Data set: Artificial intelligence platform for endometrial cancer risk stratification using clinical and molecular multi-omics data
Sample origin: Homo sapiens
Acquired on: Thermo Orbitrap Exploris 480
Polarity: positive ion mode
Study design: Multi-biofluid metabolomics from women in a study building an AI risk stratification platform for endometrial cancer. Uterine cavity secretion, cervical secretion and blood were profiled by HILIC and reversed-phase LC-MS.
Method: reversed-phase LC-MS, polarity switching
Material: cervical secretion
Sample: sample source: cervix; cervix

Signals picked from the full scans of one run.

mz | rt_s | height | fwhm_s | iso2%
546.956 | 188 | 2.6e5 | 63 | -
277.119 | 188 | 2.5e5 | 10 | -
130.086 | 189 | 2.8e5 | 23 | -
173.961 | 189 | 2.7e5 | 69 | -
234.055 | 189 | 2.9e5 | 104 | -
70.013 | 190 | 2.0e6 | 13 | -
253.946 | 190 | 1.1e6 | 113 | -
335.949 | 190 | 2.4e5 | 67 | -
515.008 | 191 | 2.8e5 | 134 | -
317.938 | 192 | 4.1e5 | 93 | -
464.952 | 194 | 2.6e5 | 54 | -
118.123 | 194 | 1.9e6 | 9 | -
156.978 | 194 | 8.8e5 | 112 | -
192.991 | 194 | 2.4e5 | 75 | -
295.957 | 195 | 5.4e5 | 84 | -
195.110 | 195 | 2.5e5 | 8 | -
191.972 | 196 | 1.2e6 | 93 | -
589.140 | 196 | 3.7e5 | 7 | -
290.086 | 196 | 3.3e6 | 5 | -
136.062 | 196 | 2.6e6 | 7 | -
172.977 | 196 | 4.0e5 | 33 | -
366.072 | 196 | 2.9e5 | 7 | -
111.984 | 197 | 1.7e6 | 145 | -
175.985 | 197 | 1.2e6 | 248 | -
113.964 | 198 | 1.8e6 | 15 | -
70.958 | 198 | 5.2e5 | 108 | -
177.981 | 198 | 5.0e5 | 228 | -
215.024 | 198 | 4.6e5 | 70 | -
174.989 | 198 | 4.1e5 | 57 | -
200.001 | 198 | 2.9e5 | 40 | -
291.931 | 198 | 2.7e5 | 48 | -
129.995 | 198 | 2.6e5 | 78 | -
214.988 | 198 | 4.4e5 | 29 | -
70.013 | 199 | 2.4e6 | 9 | -
268.999 | 199 | 1.7e6 | 117 | -
88.023 | 199 | 1.3e6 | 19 | -
80.948 | 199 | 6.9e5 | 3 | -
155.003 | 199 | 5.7e5 | 66 | -
82.945 | 199 | 2.7e5 | 3 | -
131.930 | 199 | 2.6e5 | 9 | -
118.123 | 200 | 2.4e6 | 6 | -
114.947 | 201 | 4.2e5 | 109 | -
171.990 | 202 | 6.4e5 | 93 | -
156.975 | 202 | 4.2e5 | 70 | -
244.155 | 202 | 2.6e5 | 5 | -
153.979 | 203 | 1.5e6 | 128 | -
88.112 | 203 | 1.1e6 | 23 | -
184.094 | 203 | 4.7e5 | 15 | -
142.086 | 203 | 2.4e5 | 8 | -
74.060 | 204 | 9.5e5 | 3 | -
306.081 | 204 | 2.7e5 | 5 | -
138.092 | 204 | 2.4e5 | 8 | -
70.013 | 204 | 2.9e6 | 98 | -
131.974 | 204 | 4.7e5 | 96 | -
200.023 | 204 | 2.5e5 | 83 | -
405.194 | 204 | 2.4e5 | 5 | -
113.964 | 205 | 1.8e6 | 53 | -
87.004 | 205 | 8.8e5 | 47 | -
507.734 | 205 | 4.3e5 | 3 | -
123.055 | 205 | 3.7e5 | 17 | -
548.996 | 205 | 2.8e5 | 3 | -
664.116 | 205 | 2.6e5 | 7 | -
512.738 | 205 | 2.2e6 | 3 | -
689.639 | 205 | 1.2e6 | 3 | -
643.958 | 205 | 1.1e6 | 3 | -
507.483 | 205 | 4.3e5 | 3 | -
694.961 | 205 | 3.9e5 | 3 | -
75.813 | 205 | 2.6e5 | 3 | -
75.850 | 205 | 2.6e5 | 3 | -
116.107 | 206 | 1.9e6 | 4 | -
157.084 | 206 | 1.5e6 | 15 | -
187.144 | 206 | 1.2e6 | 5 | -
229.119 | 206 | 3.0e5 | 6 | -
696.966 | 206 | 3.0e5 | 5 | -
332.562 | 206 | 2.3e5 | 7 | -
708.969 | 207 | 3.3e5 | 3 | -
532.228 | 207 | 3.2e5 | 4 | -
531.977 | 207 | 2.7e5 | 3 | -
516.595 | 207 | 2.4e5 | 3 | -
300.695 | 208 | 1.7e6 | 3 | -
416.262 | 208 | 1.2e6 | 3 | -
600.383 | 208 | 1.1e6 | 3 | -
384.716 | 208 | 6.2e5 | 5 | -
303.066 | 208 | 4.0e5 | 5 | -
281.114 | 208 | 3.2e5 | 5 | -
471.256 | 208 | 2.9e5 | 5 | -
120.081 | 208 | 2.8e5 | 15 | -
295.165 | 208 | 2.4e5 | 5 | -
205.097 | 208 | 2.6e6 | 4 | -
116.107 | 208 | 2.3e6 | 5 | -
227.079 | 208 | 1.7e6 | 4 | -
88.023 | 208 | 1.6e6 | 7 | -
146.060 | 208 | 1.1e6 | 5 | -
324.659 | 208 | 9.4e5 | 3 | -
249.061 | 208 | 5.3e5 | 4 | -
348.070 | 208 | 3.5e5 | 11 | -
170.060 | 208 | 3.5e5 | 4 | -
265.155 | 208 | 3.3e5 | 5 | -
144.081 | 208 | 2.9e5 | 5 | -
438.218 | 209 | 1.8e6 | 3 | -
438.469 | 209 | 1.2e6 | 3 | -
583.955 | 209 | 1.0e6 | 5 | -
573.145 | 209 | 8.9e5 | 3 | -
462.102 | 209 | 4.5e5 | 4 | -
112.051 | 209 | 4.2e5 | 4 | -
244.166 | 209 | 2.8e5 | 4 | -
438.969 | 209 | 2.8e5 | 3 | -
475.770 | 209 | 2.5e5 | 5 | -
116.986 | 210 | 2.6e6 | 5 | -
136.062 | 210 | 1.5e6 | 7 | -
207.111 | 210 | 7.3e5 | 4 | -
185.129 | 210 | 5.7e5 | 5 | -
288.142 | 210 | 3.3e5 | 3 | -
290.086 | 210 | 1.1e6 | 6 | -
357.221 | 210 | 7.0e5 | 3 | -
590.124 | 210 | 5.2e5 | 3 | -
275.111 | 210 | 4.6e5 | 4 | -
679.305 | 210 | 3.5e5 | 3 | -
297.092 | 210 | 2.8e5 | 3 | -
238.483 | 210 | 2.5e5 | 4 | -
245.186 | 210 | 2.5e5 | 4 | -
330.060 | 210 | 2.5e5 | 4 | -
269.677 | 210 | 2.5e5 | 3 | -
80.050 | 211 | 1.7e6 | 33 | -
86.060 | 211 | 1.5e6 | 5 | -
182.079 | 211 | 1.1e6 | 5 | -
415.148 | 211 | 6.2e5 | 3 | -
435.240 | 211 | 6.1e5 | 3 | -
152.057 | 211 | 4.6e5 | 27 | -
488.308 | 211 | 2.9e5 | 4 | -
390.187 | 211 | 2.8e5 | 4 | -
160.097 | 211 | 2.7e5 | 4 | -
440.748 | 212 | 1.5e6 | 4 | -
268.152 | 212 | 8.1e5 | 6 | -
383.668 | 212 | 6.2e5 | 3 | -
176.074 | 212 | 4.5e5 | 7 | -
85.029 | 212 | 4.4e5 | 6 | -
444.293 | 212 | 3.3e5 | 4 | -
602.351 | 212 | 3.3e5 | 3 | -
590.375 | 212 | 3.0e5 | 4 | -
766.717 | 212 | 2.7e5 | 4 | -
174.113 | 212 | 2.5e5 | 4 | -
301.679 | 212 | 5.5e5 | 3 | -
209.079 | 212 | 3.6e5 | 6 | -
500.271 | 212 | 3.1e5 | 5 | -
116.986 | 213 | 2.7e6 | 15 | -
474.220 | 213 | 5.0e5 | 8 | -
376.172 | 213 | 2.9e5 | 9 | -
228.121 | 213 | 2.5e5 | 7 | -
649.332 | 213 | 2.4e5 | 3 | -
195.113 | 214 | 6.6e5 | 5 | -
172.006 | 214 | 3.9e5 | 5 | -
613.152 | 214 | 2.5e5 | 4 | -
239.149 | 214 | 3.2e6 | 4 | -
272.147 | 214 | 1.1e6 | 7 | -
277.105 | 214 | 6.0e5 | 3 | -
133.086 | 214 | 4.4e5 | 5 | -
384.115 | 214 | 3.9e5 | 5 | -
252.073 | 214 | 2.9e5 | 5 | -
311.682 | 215 | 3.5e5 | 4 | -
634.401 | 215 | 3.3e5 | 4 | -
474.722 | 215 | 2.6e5 | 8 | -
594.252 | 215 | 5.4e5 | 3 | -
329.687 | 215 | 3.9e5 | 9 | -
370.089 | 215 | 3.8e5 | 5 | -
306.102 | 215 | 2.7e5 | 6 | -
574.129 | 216 | 1.0e6 | 3 | -
373.227 | 216 | 6.3e5 | 4 | -
277.212 | 216 | 5.6e5 | 4 | -
527.786 | 216 | 5.4e5 | 3 | -
197.129 | 216 | 3.1e5 | 5 | -
465.258 | 217 | 4.6e5 | 4 | -
502.772 | 217 | 3.3e5 | 3 | -
624.843 | 217 | 3.1e5 | 3 | -
416.897 | 217 | 2.6e5 | 3 | -
573.288 | 217 | 2.3e5 | 5 | -
249.158 | 218 | 1.2e6 | 5 | -
227.176 | 218 | 9.4e5 | 5 | -
347.188 | 218 | 8.5e5 | 3 | -
229.155 | 218 | 5.7e5 | 12 | -
310.174 | 218 | 2.8e5 | 4 | -
641.253 | 218 | 2.5e5 | 5 | -
321.239 | 218 | 2.5e5 | 4 | -
116.107 | 218 | 2.0e6 | 7 | -
88.112 | 218 | 1.3e6 | 11 | -
97.991 | 218 | 1.0e6 | 114 | -
399.235 | 218 | 7.8e5 | 8 | -
642.321 | 218 | 6.1e5 | 6 | -
678.427 | 218 | 4.4e5 | 4 | -
196.951 | 218 | 4.1e5 | 167 | -
299.082 | 218 | 3.8e5 | 3 | -
143.055 | 218 | 3.1e5 | 89 | -
382.706 | 218 | 2.5e5 | 4 | -
588.252 | 218 | 2.4e5 | 4 | -
118.123 | 219 | 3.8e6 | 19 | -
90.526 | 219 | 1.3e6 | 21 | -
250.202 | 219 | 6.8e5 | 4 | -
643.828 | 219 | 3.2e5 | 6 | -
605.328 | 220 | 1.6e6 | 3 | -
708.359 | 220 | 7.5e5 | 4 | -
245.186 | 220 | 4.9e5 | 11 | -
208.095 | 220 | 4.7e5 | 3 | -
231.121 | 220 | 4.4e5 | 8 | -
261.145 | 220 | 3.9e5 | 5 | -
708.108 | 220 | 2.8e5 | 7 | -
431.214 | 220 | 2.6e5 | 3 | -
334.193 | 220 | 2.3e5 | 4 | -
104.992 | 220 | 2.0e6 | 12 | -
82.537 | 220 | 1.4e6 | 30 | -
319.136 | 220 | 4.1e5 | 3 | -
708.610 | 220 | 4.0e5 | 6 | -
467.214 | 220 | 3.4e5 | 5 | -
341.119 | 220 | 3.4e5 | 3 | -
441.738 | 220 | 2.8e5 | 6 | -
616.318 | 220 | 2.7e5 | 3 | -
403.887 | 220 | 2.6e5 | 5 | -
470.728 | 221 | 1.5e6 | 5 | -
722.453 | 221 | 4.8e5 | 3 | -
708.861 | 221 | 2.5e5 | 6 | -
405.213 | 222 | 3.4e5 | 5 | -
502.323 | 222 | 2.9e5 | 4 | -
622.312 | 222 | 2.8e5 | 7 | -
481.719 | 222 | 2.7e5 | 5 | -
118.123 | 222 | 4.0e6 | 4 | -
376.701 | 222 | 1.3e6 | 4 | -
426.211 | 222 | 5.4e5 | 3 | -
211.094 | 222 | 5.1e5 | 4 | -
201.110 | 222 | 5.1e5 | 7 | -
520.240 | 222 | 3.0e5 | 4 | -
515.283 | 222 | 2.4e5 | 3 | -
851.414 | 222 | 2.4e5 | 4 | -
300.202 | 223 | 1.2e6 | 4 | -
321.131 | 223 | 5.9e5 | 4 | -
461.224 | 223 | 4.5e5 | 4 | -
265.155 | 223 | 3.3e5 | 5 | -
378.208 | 223 | 2.8e5 | 11 | -
163.063 | 224 | 3.5e5 | 81 | -
558.287 | 224 | 8.4e5 | 5 | -
558.037 | 224 | 7.2e5 | 5 | -
447.756 | 224 | 5.8e5 | 3 | -
262.202 | 224 | 3.9e5 | 4 | -
766.479 | 224 | 3.8e5 | 3 | -
751.040 | 224 | 3.6e5 | 3 | -
226.105 | 224 | 2.5e5 | 7 | -
751.374 | 224 | 2.4e5 | 8 | -
743.713 | 225 | 1.3e6 | 5 | -
372.219 | 225 | 5.5e5 | 4 | -
662.332 | 225 | 4.6e5 | 4 | -
218.175 | 225 | 4.2e5 | 4 | -
265.204 | 225 | 2.8e5 | 3 | -
114.091 | 226 | 3.2e6 | 4 | -
901.110 | 226 | 2.2e6 | 6 | -
645.335 | 226 | 5.2e5 | 3 | -
915.764 | 226 | 2.5e5 | 4 | -
521.269 | 226 | 2.5e5 | 4 | -
676.335 | 226 | 3.4e6 | 5 | -
676.084 | 226 | 2.3e6 | 5 | -
316.173 | 226 | 8.8e5 | 6 | -
440.228 | 226 | 7.5e5 | 5 | -
532.213 | 226 | 6.2e5 | 3 | -
908.437 | 226 | 5.9e5 | 5 | -
681.830 | 226 | 4.5e5 | 3 | -
269.127 | 227 | 2.0e6 | 4 | -
247.144 | 227 | 1.3e6 | 4 | -
285.100 | 227 | 6.1e5 | 3 | -
810.506 | 227 | 2.8e5 | 3 | -
294.191 | 227 | 2.8e5 | 7 | -
295.129 | 227 | 2.4e5 | 4 | -
522.290 | 227 | 2.4e5 | 3 | -
88.023 | 228 | 1.3e6 | 22 | -
363.163 | 228 | 4.0e5 | 3 | -
585.964 | 228 | 3.5e5 | 5 | -
358.207 | 228 | 2.6e5 | 5 | -
612.336 | 228 | 2.5e5 | 4 | -
166.086 | 228 | 2.4e5 | 6 | -
385.145 | 228 | 2.3e5 | 7 | -
90.526 | 228 | 1.6e6 | 11 | -
360.199 | 228 | 7.1e5 | 7 | -
422.156 | 228 | 6.2e5 | 3 | -
630.309 | 228 | 6.0e5 | 5 | -
616.758 | 228 | 4.4e5 | 4 | -
225.110 | 228 | 3.8e5 | 13 | -
84.081 | 229 | 1.5e6 | 39 | -
275.147 | 229 | 5.2e5 | 6 | -
631.292 | 229 | 3.2e5 | 5 | -
572.300 | 229 | 2.9e5 | 5 | -
365.157 | 230 | 8.4e5 | 4 | -
469.742 | 230 | 4.0e5 | 3 | -
293.174 | 230 | 2.6e5 | 3 | -
130.979 | 230 | 2.6e5 | 67 | -
353.180 | 230 | 2.4e5 | 4 | -
416.719 | 230 | 3.6e5 | 3 | -
612.982 | 230 | 3.3e5 | 4 | -
372.706 | 230 | 3.0e5 | 4 | -
719.354 | 230 | 2.5e5 | 3 | -
336.135 | 230 | 2.5e5 | 3 | -
104.992 | 231 | 2.1e6 | 9 | -
997.104 | 231 | 3.4e5 | 5 | -
223.094 | 231 | 2.4e5 | 8 | -
318.161 | 232 | 9.9e5 | 3 | -
996.504 | 232 | 5.8e5 | 3 | -
996.704 | 232 | 4.8e5 | 5 | -
384.133 | 232 | 4.2e5 | 3 | -
996.904 | 232 | 3.9e5 | 5 | -
623.318 | 232 | 3.3e5 | 3 | -
830.588 | 232 | 3.2e5 | 5 | -
367.195 | 232 | 3.1e5 | 3 | -
451.701 | 232 | 2.5e5 | 3 | -
209.126 | 232 | 3.8e6 | 4 | -
561.288 | 232 | 9.9e5 | 4 | -
170.118 | 232 | 6.2e5 | 4 | -
187.144 | 232 | 4.8e5 | 5 | -
712.363 | 232 | 4.4e5 | 3 | -
830.754 | 232 | 3.8e5 | 6 | -
712.076 | 232 | 3.1e5 | 3 | -
225.100 | 232 | 3.0e5 | 4 | -
107.086 | 232 | 2.7e5 | 5 | -
583.270 | 232 | 2.5e5 | 5 | -
90.526 | 233 | 1.6e6 | 3 | -
431.223 | 233 | 7.8e5 | 3 | -
643.304 | 233 | 5.0e5 | 3 | -
471.220 | 233 | 4.9e5 | 5 | -
475.747 | 233 | 4.9e5 | 3 | -
97.065 | 233 | 3.5e5 | 9 | -
593.286 | 233 | 3.5e5 | 5 | -
482.210 | 233 | 2.4e5 | 3 | -
665.288 | 233 | 2.3e5 | 3 | -
351.105 | 234 | 5.4e5 | 3 | -
402.233 | 234 | 4.1e5 | 3 | -
115.075 | 234 | 4.1e5 | 6 | -
473.260 | 234 | 3.2e5 | 3 | -
191.128 | 234 | 3.1e5 | 3 | -
338.217 | 234 | 3.1e5 | 4 | -
407.189 | 234 | 3.1e5 | 4 | -
557.343 | 234 | 2.8e5 | 3 | -
467.759 | 234 | 1.5e6 | 3 | -
361.695 | 234 | 1.3e6 | 3 | -
175.034 | 234 | 1.2e6 | 8 | -
245.186 | 234 | 7.4e5 | 5 | -
404.225 | 234 | 6.4e5 | 6 | -
279.171 | 234 | 4.2e5 | 5 | -
454.745 | 234 | 2.8e5 | 3 | -
166.086 | 234 | 2.7e5 | 5 | -
371.228 | 235 | 3.6e6 | 3 | -
240.121 | 235 | 1.2e6 | 4 | -
409.183 | 235 | 9.1e5 | 3 | -
439.709 | 235 | 4.6e5 | 4 | -
722.383 | 235 | 4.2e5 | 3 | -
218.139 | 235 | 2.9e5 | 4 | -
387.896 | 235 | 2.7e5 | 4 | -
737.709 | 236 | 3.3e5 | 7 | -
474.257 | 236 | 2.6e5 | 5 | -
360.213 | 236 | 1.2e6 | 5 | -
382.195 | 236 | 4.8e5 | 5 | -
216.032 | 236 | 3.8e5 | 99 | -
684.366 | 236 | 3.2e5 | 5 | -
494.260 | 236 | 2.8e5 | 3 | -
342.202 | 236 | 2.4e5 | 5 | -
197.128 | 237 | 5.1e5 | 4 | -
934.033 | 237 | 4.2e5 | 3 | -
245.136 | 237 | 3.5e5 | 5 | -
464.765 | 237 | 2.7e5 | 3 | -
296.169 | 237 | 2.7e5 | 5 | -
457.246 | 238 | 2.2e6 | 5 | -
652.806 | 238 | 9.9e5 | 4 | -
280.191 | 238 | 8.1e5 | 4 | -
464.250 | 238 | 6.7e5 | 5 | -
775.056 | 238 | 4.4e5 | 5 | -
448.764 | 238 | 4.0e5 | 3 | -
773.386 | 238 | 3.5e5 | 5 | -
319.173 | 238 | 3.2e5 | 5 | -
597.511 | 238 | 3.2e5 | 3 | -
554.774 | 238 | 2.9e5 | 3 | -
529.262 | 238 | 2.7e5 | 3 | -
796.345 | 238 | 2.6e5 | 3 | -
414.270 | 238 | 2.5e5 | 9 | -
457.046 | 238 | 3.5e6 | 5 | -
226.159 | 238 | 2.8e6 | 3 | -
767.730 | 238 | 1.2e6 | 4 | -
538.544 | 238 | 1.1e6 | 4 | -
538.293 | 238 | 8.8e5 | 4 | -
457.446 | 238 | 7.4e5 | 3 | -
446.259 | 238 | 6.0e5 | 4 | -
209.115 | 238 | 4.6e5 | 3 | -
435.213 | 238 | 4.0e5 | 3 | -
345.190 | 238 | 3.9e5 | 4 | -
91.054 | 238 | 3.7e5 | 4 | -
732.983 | 238 | 3.6e5 | 5 | -
451.215 | 238 | 3.3e5 | 4 | -
518.245 | 238 | 3.1e5 | 5 | -
84.527 | 238 | 2.8e5 | 3 | -
84.490 | 238 | 2.8e5 | 3 | -
776.059 | 238 | 2.7e5 | 3 | -
475.276 | 239 | 2.7e5 | 4 | -
243.121 | 239 | 2.6e5 | 4 | -
308.243 | 240 | 3.0e5 | 4 | -
530.271 | 240 | 2.9e5 | 4 | -
239.126 | 240 | 2.8e5 | 3 | -
578.290 | 240 | 2.5e5 | 5 | -
437.235 | 240 | 3.6e6 | 4 | -
